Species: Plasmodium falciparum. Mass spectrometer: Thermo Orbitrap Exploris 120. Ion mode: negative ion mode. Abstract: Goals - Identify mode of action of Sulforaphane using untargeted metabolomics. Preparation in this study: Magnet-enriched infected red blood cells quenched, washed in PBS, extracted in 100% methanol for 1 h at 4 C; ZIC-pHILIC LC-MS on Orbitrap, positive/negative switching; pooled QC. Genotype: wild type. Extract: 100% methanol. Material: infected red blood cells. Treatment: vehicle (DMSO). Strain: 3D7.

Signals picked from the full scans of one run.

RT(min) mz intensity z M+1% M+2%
12.34 489.303 4.9e5 1 27 -
12.34 103.004 4.5e5 - - -
12.34 340.877 2.9e5 - - -
12.34 355.853 2.0e5 - - -
12.34 366.856 2.0e5 - - -
12.34 406.827 2.0e5 - - -
12.34 362.850 1.9e5 - - -
12.34 417.818 1.7e5 - - -
12.34 373.841 1.4e5 - - -
12.34 488.788 1.3e5 - - -
12.34 672.721 1.2e5 - - -
12.34 395.836 1.2e5 - - -
12.34 548.768 1.1e5 - - -
12.34 606.749 9.4e4 - - -
12.34 184.002 8.9e4 - - -
12.34 619.738 8.7e4 - - -
12.34 675.723 8.6e4 - - -
12.34 477.797 8.2e4 - - -
12.34 552.761 7.1e4 - - -
12.35 406.849 4.9e5 - - -
12.35 740.494 4.3e5 1 49 10
12.35 508.797 3.2e5 - - -
12.35 388.838 2.8e5 - - -
12.35 399.829 2.2e5 - - -
12.35 530.779 2.0e5 - - -
12.35 636.744 1.8e5 - - -
12.35 344.861 1.6e5 - - -
12.35 470.800 1.5e5 - - -
12.35 459.809 1.4e5 - - -
12.35 572.770 1.3e5 - - -
12.35 441.821 1.2e5 - - -
12.35 742.709 1.2e5 - - -
12.35 324.865 1.2e5 - - -
12.35 569.265 1.1e5 - - -
12.35 570.772 9.5e4 - - -
12.35 481.791 8.7e4 - - -
12.35 583.762 8.5e4 - - -
12.35 501.800 8.4e4 - - -
12.35 559.759 7.1e4 - - -
12.37 264.908 7.5e5 - - -
12.37 337.864 2.8e5 - - -
12.37 452.812 2.4e5 - - -
12.37 536.794 2.1e5 - - -
12.37 198.936 1.9e5 - - -
12.37 554.782 1.5e5 - - -
12.37 594.752 1.1e5 - - -
12.37 463.803 1.1e5 - - -
12.37 326.874 1.0e5 - - -
12.37 731.717 9.9e4 - - -
12.37 512.791 9.8e4 - - -
12.37 419.826 9.1e4 - - -
12.37 565.774 8.3e4 - - -
12.37 618.756 8.0e4 - - -
12.37 399.250 7.2e4 - - -
12.37 587.755 7.1e4 - - -
12.37 306.877 7.0e4 - - -
12.37 764.691 6.8e4 - - -
12.38 319.876 4.1e5 - - -
12.38 472.821 4.1e5 - - -
12.38 304.901 4.0e5 - - -
12.38 370.850 3.2e5 - - -
12.38 381.841 2.8e5 - - -
12.38 494.803 2.5e5 - - -
12.38 600.768 2.2e5 - - -
12.38 713.474 2.1e5 1 47 34
12.38 695.741 1.6e5 - - -
12.38 238.929 1.6e5 - - -
12.38 724.717 1.2e5 - - -
12.38 578.785 1.2e5 - - -
12.38 764.051 1.2e5 - - -
12.38 713.727 1.1e5 - - -
12.38 512.813 9.6e4 - - -
12.38 516.785 9.6e4 - - -
12.38 282.020 8.8e4 - - -
12.38 308.885 8.4e4 - - -
12.38 454.819 7.5e4 - - -
12.40 352.862 3.7e5 - - -
12.40 518.806 2.8e5 - - -
12.40 372.858 2.3e5 - - -
12.40 434.823 2.3e5 - - -
12.40 706.732 2.1e5 - - -
12.40 834.678 1.6e5 - - -
12.40 423.832 1.6e5 - - -
12.40 401.837 1.5e5 - - -
12.40 684.750 1.3e5 - - -
12.40 635.761 1.2e5 - - -
12.40 465.824 1.1e5 - - -
12.41 458.826 4.9e5 - - -
12.41 405.844 3.8e5 - - -
12.41 330.880 3.5e5 - - -
12.41 542.809 2.3e5 - - -
12.41 677.752 2.2e5 - - -
12.41 593.770 1.8e5 - - -
12.41 154.062 1.6e5 - - -
12.41 728.714 1.6e5 - - -
12.41 688.743 1.6e5 - - -
12.41 1024.624 1.5e5 - - -
12.41 381.863 9.1e4 - - -
12.41 434.845 8.4e4 - - -
12.41 666.761 8.3e4 - - -
